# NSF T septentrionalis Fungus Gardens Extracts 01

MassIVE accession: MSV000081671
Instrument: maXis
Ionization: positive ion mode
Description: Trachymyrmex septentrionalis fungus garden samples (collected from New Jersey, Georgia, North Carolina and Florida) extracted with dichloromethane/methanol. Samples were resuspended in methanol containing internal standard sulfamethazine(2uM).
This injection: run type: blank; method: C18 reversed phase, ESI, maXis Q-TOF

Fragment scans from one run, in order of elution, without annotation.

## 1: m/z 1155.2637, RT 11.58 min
M/Z | I
223.0677 | 25
225.0377 | 12
225.0628 | 14
282.0514 | 13
299.0578 | 19
301.0644 | 23
355.0722 | 15
356.0692 | 12
357.0718 | 14
359.0231 | 10
360.0175 | 12
361.0272 | 13
371.1014 | 28
373.0908 | 14
429.0883 | 33
430.0800 | 10
431.0735 | 15
445.1218 | 15
449.1211 | 13
589.3354 | 14
1153.2683 | 49
1155.2573 | 100

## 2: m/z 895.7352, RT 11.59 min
M/Z | I
239.0888 | 3
263.2405 | 3
319.2264 | 14
339.1023 | 3
510.3853 | 3
542.2277 | 3
575.4991 | 7
576.4991 | 5
577.5196 | 12
578.5183 | 7
592.5001 | 4
599.4917 | 4
601.5302 | 9
615.4910 | 3
618.5137 | 6
639.4948 | 3
640.4946 | 3
641.5014 | 4
642.5185 | 3
772.6099 | 4
893.7405 | 6
895.7380 | 100

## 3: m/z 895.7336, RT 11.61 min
M/Z | I
245.2276 | 3
283.2613 | 3
319.2272 | 11
321.2346 | 7
322.2396 | 3
339.2899 | 5
537.2211 | 3
538.2219 | 3
557.2446 | 3
575.5087 | 10
577.5130 | 8
578.5206 | 6
601.5246 | 6
602.5063 | 5
617.5145 | 4
619.2589 | 3
639.4969 | 10
641.5403 | 5
642.5028 | 4
857.7566 | 3
893.7071 | 7
895.7325 | 100

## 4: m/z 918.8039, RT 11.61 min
M/Z | I
201.1677 | 15
247.2429 | 16
320.2301 | 15
353.2721 | 21
355.0663 | 18
575.4129 | 16
601.5149 | 100
602.5143 | 26
603.5339 | 76
604.5354 | 59
605.5399 | 16
606.2543 | 17
617.5122 | 43
619.5246 | 22
634.2635 | 15
634.5397 | 15
673.5236 | 16
697.5181 | 14
784.6116 | 67
785.6168 | 45
914.7479 | 18
915.7482 | 21

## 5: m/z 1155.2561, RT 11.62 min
M/Z | I
223.0674 | 11
226.0525 | 10
227.0395 | 8
299.0622 | 10
301.0519 | 13
355.0655 | 43
356.0772 | 19
357.0668 | 25
358.0680 | 14
361.0176 | 11
371.0978 | 10
372.0992 | 20
373.0928 | 19
417.0419 | 10
429.0896 | 20
430.0926 | 24
431.0872 | 22
432.0898 | 19
446.1203 | 11
506.1015 | 10
1153.2648 | 100
1155.2617 | 82

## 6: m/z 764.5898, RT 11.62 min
M/Z | I
197.1445 | 20
355.0714 | 9
426.3397 | 8
441.2257 | 16
451.2364 | 11
508.3443 | 16
551.3432 | 9
647.5563 | 10
649.3008 | 7
679.4088 | 8
695.5333 | 13
696.5336 | 7
705.5327 | 15
706.6364 | 100
707.6453 | 13
708.6251 | 13
728.5198 | 15
761.4917 | 12
761.6521 | 10
762.4965 | 20
762.6205 | 13
762.6678 | 7

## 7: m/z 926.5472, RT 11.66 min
M/Z | I
225.0413 | 8
239.0943 | 21
281.0499 | 10
299.0616 | 8
355.0677 | 18
356.0753 | 8
357.0720 | 10
371.1073 | 8
521.2596 | 7
522.2556 | 9
534.9688 | 8
572.2387 | 8
799.5452 | 38
800.5505 | 17
801.5493 | 9
821.5255 | 10
882.5630 | 9
922.0129 | 29
922.7527 | 18
922.9997 | 17
923.7612 | 100
924.7714 | 79

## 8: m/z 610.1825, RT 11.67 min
M/Z | I
221.0848 | 25
239.0963 | 40
266.9930 | 11
268.9815 | 10
281.0531 | 11
282.0728 | 9
285.0083 | 45
287.0064 | 8
299.0590 | 21
300.0577 | 12
302.0532 | 7
303.0183 | 22
327.9630 | 7
355.0698 | 100
356.0672 | 32
357.0703 | 17
400.9842 | 21
401.9478 | 8
415.0362 | 9
418.9976 | 14
419.9925 | 7
489.0549 | 10

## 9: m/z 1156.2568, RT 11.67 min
M/Z | I
224.0625 | 10
226.0746 | 12
230.9963 | 11
299.0645 | 31
355.0706 | 56
355.1462 | 10
356.0667 | 18
357.0586 | 34
358.0660 | 23
359.0728 | 9
373.0975 | 16
415.0255 | 10
431.0776 | 19
432.0753 | 15
447.1003 | 12
489.0804 | 9
511.0634 | 10
557.7932 | 12
1153.0637 | 12
1153.2510 | 94
1154.2594 | 100
1156.2604 | 95

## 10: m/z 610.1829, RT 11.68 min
M/Z | I
217.1075 | 8
225.0458 | 7
239.0929 | 24
240.0931 | 8
266.9989 | 14
281.0481 | 14
285.0108 | 26
286.0150 | 9
299.0615 | 20
300.0605 | 15
301.0613 | 8
326.9569 | 12
328.2898 | 7
344.9797 | 12
355.0714 | 100
355.1168 | 7
356.0767 | 41
357.0749 | 17
361.0275 | 6
400.9819 | 20
415.0447 | 10
419.0065 | 12

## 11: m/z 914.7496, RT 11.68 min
M/Z | I
263.2409 | 18
538.2212 | 22
554.0076 | 28
581.2336 | 19
588.2711 | 28
601.5095 | 31
617.5120 | 81
618.5007 | 28
631.2451 | 28
632.2602 | 40
633.2505 | 33
671.5210 | 21
782.6055 | 20
783.6060 | 100
784.6177 | 51
785.6264 | 18
855.7410 | 41
856.7443 | 17
910.5479 | 33
911.5504 | 44
912.7159 | 18
914.7604 | 53

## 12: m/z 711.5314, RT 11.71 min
M/Z | I
179.0853 | 12
215.1703 | 22
303.2279 | 44
313.0961 | 13
315.1869 | 11
350.2651 | 19
376.3213 | 28
377.3192 | 45
378.3171 | 16
422.8546 | 12
431.2924 | 38
432.2833 | 17
433.3044 | 19
449.2635 | 14
486.7899 | 14
513.0036 | 16
533.1024 | 12
676.6435 | 17
695.6807 | 12
708.4246 | 12
709.7342 | 12
711.5406 | 100

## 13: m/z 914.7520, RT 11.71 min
M/Z | I
358.0582 | 17
419.3013 | 16
538.2296 | 28
551.2629 | 18
556.2491 | 17
582.2078 | 29
603.5414 | 20
617.5092 | 31
631.2554 | 66
632.2571 | 100
633.2629 | 50
634.2598 | 24
783.6024 | 90
784.6089 | 74
855.7288 | 36
856.7433 | 23
910.5486 | 71
911.5572 | 68
911.7436 | 24
912.5524 | 20
912.7297 | 19
914.7401 | 37

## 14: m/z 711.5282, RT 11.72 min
M/Z | I
247.1700 | 15
251.1828 | 17
303.2316 | 9
304.2366 | 10
307.2374 | 15
376.3128 | 13
377.3204 | 49
411.8139 | 9
431.2964 | 29
432.2907 | 42
506.4186 | 14
534.9971 | 11
587.5300 | 11
590.5167 | 9
665.4781 | 10
680.5804 | 11
681.5230 | 12
707.6199 | 11
708.5680 | 13
709.1512 | 10
709.4861 | 19
711.5281 | 100

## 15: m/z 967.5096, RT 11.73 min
M/Z | I
245.2289 | 14
272.9839 | 15
333.0934 | 14
446.2618 | 16
495.4169 | 19
555.2515 | 26
581.2202 | 16
622.4833 | 16
630.2397 | 14
631.2512 | 100
632.2492 | 57
654.2399 | 38
701.5784 | 16
799.6016 | 15
855.7661 | 18
871.5076 | 23
899.7184 | 14
907.7577 | 19
908.7689 | 26
909.5575 | 93
910.5543 | 98
911.2094 | 14

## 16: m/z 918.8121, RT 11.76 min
M/Z | I
245.2239 | 22
281.2139 | 22
309.2650 | 23
319.2286 | 23
339.2856 | 27
463.2870 | 24
552.2594 | 27
601.5181 | 76
602.5330 | 29
603.5305 | 100
604.5385 | 56
605.5329 | 33
607.2551 | 22
617.5167 | 72
618.5060 | 45
619.5280 | 31
625.2189 | 22
631.5932 | 23
637.4711 | 26
772.6295 | 31
784.6290 | 46
857.7647 | 22

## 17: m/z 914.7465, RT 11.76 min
M/Z | I
277.2160 | 15
339.2867 | 19
537.2150 | 18
538.2252 | 27
556.2548 | 16
601.5120 | 19
602.5305 | 13
603.5351 | 18
613.2360 | 21
614.2368 | 23
615.2496 | 19
617.5137 | 58
618.4997 | 19
631.2521 | 47
632.2527 | 100
633.2675 | 58
783.6058 | 42
784.6089 | 21
855.7359 | 38
856.7489 | 22
910.5450 | 31
911.5598 | 23

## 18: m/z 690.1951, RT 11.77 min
M/Z | I
222.0836 | 16
225.0447 | 26
239.0953 | 25
240.0931 | 18
241.0918 | 25
301.0591 | 24
341.0165 | 20
342.0174 | 19
343.0153 | 36
355.0695 | 19
356.0686 | 27
357.0677 | 46
358.0695 | 29
359.0271 | 40
359.0589 | 18
360.0281 | 59
361.0266 | 100
362.0251 | 58
363.0246 | 22
431.0866 | 27
432.0874 | 36
433.0826 | 17

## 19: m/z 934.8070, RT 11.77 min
M/Z | I
294.2114 | 17
393.3000 | 16
403.2867 | 16
471.3505 | 18
557.4056 | 15
601.5164 | 77
602.5228 | 30
603.5333 | 93
605.5457 | 19
617.5217 | 16
655.4628 | 19
692.9584 | 16
711.5551 | 20
715.5367 | 15
720.3868 | 16
807.6005 | 19
809.6219 | 100
903.1246 | 16
930.7108 | 15
931.7082 | 22
932.7192 | 18
932.7838 | 15

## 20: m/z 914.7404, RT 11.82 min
M/Z | I
251.2401 | 27
353.2577 | 21
571.3820 | 19
574.4751 | 20
601.5134 | 33
603.5342 | 78
617.5096 | 100
618.5214 | 35
619.5125 | 29
632.2571 | 41
637.2541 | 34
759.6155 | 31
783.6015 | 50
783.6382 | 41
784.6098 | 53
855.7444 | 80
856.7447 | 51
857.7446 | 19
895.7251 | 22
910.7173 | 23
911.6967 | 42
912.7358 | 41

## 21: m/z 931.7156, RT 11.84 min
M/Z | I
263.2364 | 17
313.0886 | 10
335.2282 | 14
338.0712 | 10
431.3997 | 10
493.3860 | 9
497.0251 | 11
565.4086 | 10
589.5234 | 10
601.5190 | 36
603.5297 | 22
647.6008 | 9
651.2810 | 12
805.5963 | 9
807.5945 | 17
870.7283 | 10
928.6751 | 10
929.2551 | 11
929.6624 | 9
929.6978 | 17
929.7606 | 19
931.7253 | 100

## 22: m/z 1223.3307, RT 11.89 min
M/Z | I
207.0391 | 26
226.0698 | 17
237.0798 | 12
239.0859 | 13
298.0872 | 29
299.0588 | 32
300.0601 | 13
300.0896 | 21
313.1143 | 13
341.0144 | 23
355.0685 | 92
356.0615 | 13
358.0570 | 15
371.1020 | 100
372.0936 | 26
373.0981 | 18
429.0837 | 60
433.0997 | 14
445.1127 | 38
445.1422 | 24
446.1168 | 40
475.2585 | 13

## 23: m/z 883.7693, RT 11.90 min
M/Z | I
231.1948 | 11
246.1467 | 10
335.1967 | 10
350.1864 | 10
361.2076 | 10
379.2300 | 13
397.2110 | 11
414.3436 | 9
447.3492 | 11
463.3769 | 16
480.4450 | 11
548.2416 | 14
591.2562 | 100
599.4070 | 12
607.2728 | 20
608.2622 | 13
609.2775 | 24
837.6737 | 14
839.5524 | 10
880.7611 | 11
880.8438 | 13
883.7776 | 26

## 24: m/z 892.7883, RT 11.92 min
M/Z | I
240.2437 | 40
279.2426 | 41
319.2290 | 76
489.0519 | 42
575.2849 | 36
577.5150 | 93
591.4985 | 100
592.2605 | 37
592.4471 | 31
593.2515 | 31
593.5041 | 35
601.5476 | 31
610.2833 | 59
613.4611 | 42
615.4897 | 49
617.5166 | 76
618.5248 | 47
639.4999 | 71
777.5579 | 35
888.5865 | 29
889.6620 | 34
889.7292 | 29

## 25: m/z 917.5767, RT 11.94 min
M/Z | I
353.2777 | 10
551.2647 | 100
552.2719 | 44
601.5120 | 30
602.5208 | 18
603.5356 | 33
604.5443 | 19
605.5729 | 11
617.5099 | 43
618.5141 | 25
637.4752 | 8
638.2851 | 9
639.2766 | 55
639.4935 | 18
640.2811 | 27
830.5620 | 11
831.5701 | 11
855.7361 | 21
856.7453 | 20
883.8041 | 9
913.7384 | 12
917.5754 | 87

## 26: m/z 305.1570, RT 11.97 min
M/Z | I
203.1477 | 6
294.6754 | 5
305.1582 | 100

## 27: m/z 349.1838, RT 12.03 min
M/Z | I
288.1563 | 4
346.7452 | 4
347.1634 | 4
349.1844 | 100

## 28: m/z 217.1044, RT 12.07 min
M/Z | I
184.1113 | 14
198.3941 | 5
200.2799 | 15
200.7344 | 6
217.1030 | 100

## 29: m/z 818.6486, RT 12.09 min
M/Z | I
268.8525 | 8
399.1911 | 7
418.2539 | 8
420.2990 | 8
464.2584 | 7
482.2975 | 7
486.2580 | 7
503.7685 | 7
558.3748 | 6
576.3871 | 8
579.2795 | 7
591.5001 | 49
592.5013 | 14
662.5337 | 10
663.5272 | 10
673.9938 | 6
706.5206 | 17
706.5605 | 8
707.5263 | 17
762.5236 | 9
815.5242 | 10
818.6509 | 100

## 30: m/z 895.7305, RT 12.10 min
M/Z | I
230.0882 | 14
279.2280 | 14
286.9917 | 39
320.8568 | 14
322.8309 | 18
354.9081 | 15
447.8250 | 13
496.7789 | 13
575.5135 | 29
623.4504 | 14
667.3738 | 14
733.7998 | 26
743.4769 | 16
767.4398 | 15
781.1781 | 16
803.3578 | 14
826.3854 | 13
839.4907 | 27
892.4583 | 14
892.7164 | 15
893.5056 | 13
895.7358 | 100

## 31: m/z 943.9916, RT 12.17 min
M/Z | I
263.2611 | 9
270.2520 | 10
282.2772 | 14
300.2797 | 12
301.2815 | 15
308.8780 | 12
311.0074 | 8
417.4097 | 10
496.8681 | 12
518.8362 | 12
526.2560 | 9
537.4959 | 10
563.5107 | 11
600.3314 | 9
621.7151 | 13
646.6141 | 13
664.6356 | 13
682.6334 | 100
683.6368 | 78
778.3665 | 10
848.3311 | 9
944.0016 | 49

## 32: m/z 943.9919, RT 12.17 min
M/Z | I
265.2500 | 7
282.2730 | 10
300.2934 | 10
382.9477 | 7
416.0402 | 8
501.0100 | 10
533.2195 | 6
541.7948 | 6
597.5626 | 6
615.0259 | 6
624.5442 | 6
638.4469 | 7
642.4470 | 7
648.8287 | 6
664.6262 | 12
682.6338 | 100
682.9808 | 5
683.6339 | 38
684.6493 | 9
700.9476 | 5
797.3278 | 6
943.9837 | 67

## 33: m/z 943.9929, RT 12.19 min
M/Z | I
191.1215 | 9
232.9322 | 8
266.8726 | 9
295.1445 | 10
308.0121 | 8
337.1099 | 11
363.0309 | 7
381.0016 | 8
395.8076 | 8
424.0976 | 11
525.7450 | 8
541.7921 | 8
560.6495 | 9
585.5372 | 9
682.6310 | 52
682.6888 | 8
683.6337 | 18
684.6581 | 9
805.3075 | 10
826.5078 | 8
935.8282 | 8
943.9921 | 100

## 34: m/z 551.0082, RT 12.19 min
M/Z | I
165.9452 | 55
168.9396 | 71
292.1150 | 95
293.1313 | 59
340.2063 | 78
347.8060 | 77
374.8075 | 57
375.9918 | 67
386.9594 | 100
390.2856 | 59
392.1075 | 61
396.8215 | 59
431.9983 | 63
433.8707 | 55
433.9194 | 59
434.9427 | 55
453.0292 | 60
462.4752 | 80
471.9791 | 76
472.1418 | 79
473.9604 | 58
479.4666 | 67

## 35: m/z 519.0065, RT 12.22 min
M/Z | I
213.9259 | 30
232.9274 | 32
249.8387 | 33
304.8914 | 31
334.8392 | 35
363.8585 | 31
375.2425 | 31
384.9770 | 43
409.9464 | 37
415.7358 | 37
416.0293 | 37
424.4745 | 88
433.4841 | 100
433.9514 | 31
442.4829 | 92
446.4444 | 33
446.7711 | 40
447.2685 | 33
480.4804 | 55
480.9958 | 37
494.9745 | 33
507.5021 | 51

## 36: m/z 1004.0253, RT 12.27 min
M/Z | I
220.8812 | 13
245.8661 | 12
291.9578 | 12
399.0724 | 15
411.6757 | 15
433.1003 | 15
493.4018 | 14
531.2049 | 16
568.5987 | 13
624.3765 | 12
646.2465 | 15
667.4267 | 16
683.8549 | 13
743.0769 | 13
754.4442 | 23
854.5855 | 16
863.5533 | 23
900.7586 | 21
922.0244 | 14
943.8082 | 13
943.9955 | 100
944.9937 | 37

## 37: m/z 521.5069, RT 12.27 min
M/Z | I
270.9893 | 15
331.8700 | 12
384.7235 | 15
393.2593 | 13
395.4861 | 55
404.4974 | 15
413.9466 | 13
414.0044 | 11
415.0500 | 12
424.4731 | 100
427.4671 | 19
429.2158 | 15
432.2732 | 16
432.4766 | 22
433.4812 | 41
442.4850 | 37
451.4888 | 29
475.7896 | 12
480.5010 | 14
498.4852 | 13
499.1177 | 11
516.2289 | 16

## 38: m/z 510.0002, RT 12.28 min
M/Z | I
220.8569 | 36
248.8940 | 50
250.9469 | 51
251.0681 | 43
282.9347 | 38
308.3307 | 43
311.8415 | 41
327.6722 | 50
336.8434 | 47
337.2549 | 59
367.2952 | 62
368.9755 | 50
386.4776 | 98
389.7172 | 41
395.4816 | 100
408.9732 | 37
414.4682 | 45
424.4816 | 82
442.4794 | 67
450.7189 | 47
451.4888 | 91
454.9546 | 38

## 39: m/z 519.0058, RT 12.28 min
M/Z | I
218.9089 | 30
304.8185 | 31
304.8584 | 30
331.7520 | 31
377.8793 | 37
381.8963 | 31
392.7745 | 30
392.8468 | 43
395.4354 | 30
395.4844 | 56
404.4951 | 60
421.0428 | 31
423.1224 | 44
424.4741 | 100
426.3192 | 41
429.9951 | 36
433.4780 | 79
434.4779 | 53
451.4880 | 100
459.8940 | 29
468.4547 | 30
489.8338 | 39

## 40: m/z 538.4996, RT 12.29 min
M/Z | I
180.8876 | 66
214.9174 | 89
299.0650 | 61
302.8226 | 79
320.8380 | 100
354.8969 | 63
395.4886 | 57
424.7075 | 66
433.4746 | 61
436.7327 | 58
437.1277 | 63
440.7518 | 72
448.7084 | 59
451.4950 | 95
452.2441 | 66
460.2285 | 70
469.2388 | 73
482.7424 | 66
487.2270 | 60
501.1644 | 77
515.2211 | 67
521.9099 | 59

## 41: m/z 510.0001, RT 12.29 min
M/Z | I
175.0870 | 39
199.0387 | 33
250.9351 | 79
322.8700 | 34
322.9438 | 40
371.7233 | 34
377.9807 | 51
383.3061 | 38
386.4737 | 100
390.7971 | 34
395.4849 | 61
395.9856 | 45
400.2666 | 37
404.4911 | 58
424.4633 | 39
433.5070 | 34
442.4832 | 50
442.9961 | 38
468.2737 | 49
485.9129 | 42
489.9919 | 33
492.4608 | 36

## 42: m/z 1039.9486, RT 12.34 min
M/Z | I
186.0769 | 14
230.8848 | 13
266.9240 | 14
300.9125 | 15
746.0664 | 19
775.2273 | 19
780.8293 | 18
791.4376 | 20
913.9753 | 13
922.2713 | 14
977.9386 | 34
984.9019 | 15
995.9269 | 15
995.9824 | 38
1001.9497 | 20
1005.9586 | 17
1006.9703 | 27
1018.0307 | 20
1021.9289 | 36
1022.9321 | 23
1024.5707 | 14
1039.9420 | 100

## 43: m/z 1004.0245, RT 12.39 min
M/Z | I
194.8929 | 6
313.8802 | 8
336.1624 | 8
471.8441 | 9
487.7073 | 12
668.5705 | 7
679.7980 | 12
737.8475 | 6
739.9887 | 8
814.0996 | 15
829.9758 | 6
887.8943 | 9
901.7032 | 14
911.3002 | 10
922.0261 | 22
924.0150 | 8
924.7625 | 8
930.5685 | 8
943.9911 | 100
944.9888 | 36
946.0046 | 9
964.4055 | 9

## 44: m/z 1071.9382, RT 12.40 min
M/Z | I
184.9582 | 15
291.9398 | 14
314.9535 | 16
379.3050 | 22
544.8412 | 13
576.6899 | 17
694.0408 | 18
842.7122 | 13
868.7839 | 13
922.0116 | 43
922.9963 | 18
951.2422 | 18
1009.7026 | 13
1011.9016 | 37
1013.9059 | 22
1029.8419 | 13
1029.9266 | 100
1030.9270 | 39
1031.9224 | 15
1047.9248 | 77
1048.9393 | 57
1049.9166 | 23

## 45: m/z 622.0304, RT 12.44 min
M/Z | I
207.8920 | 9
280.8502 | 11
372.6576 | 9
413.9979 | 6
433.3570 | 10
434.7086 | 9
441.8107 | 7
444.7103 | 7
446.2684 | 9
457.1048 | 8
470.1481 | 8
482.8857 | 10
493.2549 | 10
497.1573 | 8
508.7795 | 11
527.8359 | 15
540.0073 | 12
557.9969 | 8
558.0441 | 12
561.1235 | 8
564.6686 | 9
622.0237 | 100

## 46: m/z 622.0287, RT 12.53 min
M/Z | I
238.9207 | 9
254.9197 | 8
255.1690 | 13
341.2222 | 11
367.9049 | 17
369.0550 | 6
394.9673 | 8
422.9056 | 14
468.8248 | 11
472.1921 | 14
475.9940 | 15
478.0009 | 7
490.3427 | 20
540.0338 | 15
558.0128 | 35
561.0617 | 11
567.8942 | 12
577.0233 | 7
578.1687 | 5
597.1057 | 11
600.7059 | 8
622.0342 | 100

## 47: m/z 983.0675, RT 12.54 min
M/Z | I
362.1727 | 10
373.8694 | 14
398.9083 | 18
440.3144 | 18
552.9189 | 16
567.9382 | 9
623.6995 | 14
638.6557 | 14
657.1756 | 11
670.6379 | 16
676.6273 | 16
692.7708 | 11
745.6070 | 13
754.1432 | 14
786.7123 | 15
789.9913 | 10
802.8599 | 15
803.7021 | 10
843.6705 | 12
922.0134 | 100
923.0104 | 33
944.0044 | 13

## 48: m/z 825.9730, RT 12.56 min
M/Z | I
544.7018 | 8
551.8749 | 7
560.8933 | 10
583.8701 | 12
598.7133 | 12
622.6408 | 7
643.0715 | 10
687.8220 | 10
689.9772 | 5
698.2865 | 12
700.8041 | 10
742.5900 | 9
751.6486 | 8
822.0178 | 14
825.9716 | 100

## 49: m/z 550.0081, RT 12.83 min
M/Z | I
255.0247 | 94
296.9112 | 97
359.0750 | 88
359.9807 | 84
390.3740 | 73
392.4535 | 82
400.9189 | 57
402.1550 | 100
406.9819 | 38
413.9339 | 77
420.7879 | 70
454.9649 | 66
455.9216 | 48
456.0868 | 59
483.0200 | 75
485.9796 | 55
493.0929 | 75
545.9310 | 50
546.8343 | 42

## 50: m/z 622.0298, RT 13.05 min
M/Z | I
247.9324 | 6
337.0188 | 6
366.9495 | 6
396.9382 | 7
402.3364 | 6
434.8465 | 8
456.8608 | 7
460.4951 | 10
474.5618 | 3
476.0074 | 10
477.9979 | 5
479.1255 | 3
480.6907 | 3
499.7795 | 4
503.8904 | 6
519.1716 | 5
519.9941 | 6
540.0131 | 11
541.0085 | 5
558.0326 | 13
622.0342 | 100

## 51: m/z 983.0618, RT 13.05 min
M/Z | I
331.0032 | 17
428.8532 | 12
542.0039 | 10
567.6723 | 17
623.6900 | 6
636.8590 | 6
639.7693 | 16
664.7056 | 6
689.1775 | 12
709.8198 | 13
734.5298 | 7
761.4968 | 5
801.8270 | 10
828.0225 | 10
909.6016 | 6
922.0120 | 100
922.0778 | 22
922.2216 | 9
923.0299 | 18
929.5497 | 11
944.0013 | 31
950.3611 | 15

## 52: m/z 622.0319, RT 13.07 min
M/Z | I
318.8523 | 6
324.9184 | 7
339.2192 | 6
340.8166 | 12
349.3873 | 12
358.9754 | 10
369.0721 | 6
393.9594 | 15
400.8298 | 7
421.5112 | 10
442.8644 | 6
459.9913 | 16
466.8366 | 7
517.1968 | 5
524.7847 | 6
534.8146 | 6
540.0045 | 4
562.7009 | 5
622.0253 | 100

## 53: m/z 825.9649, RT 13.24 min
M/Z | I
245.0647 | 10
277.0254 | 12
348.8904 | 10
436.8526 | 5
554.2997 | 5
576.4517 | 9
607.7620 | 8
626.6775 | 8
632.7770 | 8
639.8446 | 12
645.5116 | 5
647.9105 | 8
648.1521 | 5
684.7380 | 7
694.9744 | 6
698.6342 | 7
712.6693 | 6
822.0022 | 10
825.9664 | 100

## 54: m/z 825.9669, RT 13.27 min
M/Z | I
265.9768 | 8
476.7936 | 8
488.8666 | 7
511.7887 | 10
516.8774 | 7
565.9842 | 5
566.1607 | 5
578.9650 | 4
582.1773 | 11
589.7468 | 6
606.9019 | 4
704.8115 | 8
808.9730 | 7
822.0062 | 14
824.0638 | 5
825.9728 | 100

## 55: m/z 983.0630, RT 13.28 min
M/Z | I
275.0281 | 13
357.0150 | 9
360.0306 | 8
376.7540 | 5
533.6996 | 6
533.9459 | 7
680.7658 | 7
689.2056 | 7
692.7783 | 5
730.7449 | 8
805.5926 | 10
807.6468 | 9
815.4553 | 9
842.5800 | 9
882.9655 | 8
887.7864 | 7
922.0099 | 100
922.1349 | 11
923.0248 | 33
923.9942 | 8
943.9988 | 34
960.6257 | 7

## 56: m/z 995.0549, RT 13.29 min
M/Z | I
378.9664 | 12
418.9223 | 13
447.8854 | 16
449.4126 | 10
499.8117 | 7
508.7676 | 8
647.7349 | 9
703.8806 | 7
705.6793 | 10
731.1183 | 7
733.5232 | 11
738.7071 | 12
746.0742 | 9
751.9490 | 11
756.7114 | 9
774.5516 | 8
790.8126 | 8
821.5843 | 10
836.7731 | 8
922.0153 | 100
923.0289 | 28
958.0898 | 6

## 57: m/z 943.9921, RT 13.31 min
M/Z | I
208.0630 | 4
389.9976 | 2
395.4773 | 5
444.4695 | 2
465.0778 | 5
516.6588 | 3
571.8250 | 3
678.9958 | 3
689.9200 | 2
745.7969 | 2
747.8627 | 3
755.9082 | 2
826.3764 | 2
853.2181 | 2
856.5564 | 3
866.8461 | 2
868.9160 | 3
907.3860 | 3
943.9940 | 100

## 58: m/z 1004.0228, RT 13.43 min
M/Z | I
371.0083 | 9
372.9590 | 8
373.8676 | 9
449.3386 | 18
469.9150 | 12
493.5501 | 9
506.8545 | 14
519.5167 | 20
614.8901 | 20
617.8239 | 8
628.7960 | 8
695.8898 | 11
696.6580 | 9
698.8111 | 8
735.9532 | 10
760.7503 | 9
838.3601 | 8
882.0114 | 7
922.0052 | 19
922.0600 | 12
943.9801 | 100
945.0059 | 35

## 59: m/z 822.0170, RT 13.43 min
M/Z | I
309.1969 | 43
350.9655 | 20
460.9404 | 14
497.1883 | 27
511.0932 | 44
524.0430 | 33
524.9578 | 30
536.1017 | 47
555.8679 | 21
578.9653 | 23
618.6098 | 17
620.9239 | 17
636.8628 | 18
693.9732 | 25
722.9645 | 33
822.0120 | 100

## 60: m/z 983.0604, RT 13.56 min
M/Z | I
249.1862 | 7
355.0760 | 9
361.0325 | 19
618.7568 | 9
654.6056 | 9
679.6622 | 17
691.9087 | 14
694.7280 | 13
704.9002 | 17
717.0203 | 9
757.7068 | 17
767.8016 | 10
782.9380 | 11
817.9500 | 12
819.0076 | 10
865.0755 | 10
872.7625 | 7
922.0074 | 100
923.0295 | 26
923.9850 | 5
944.0082 | 8
944.9968 | 12
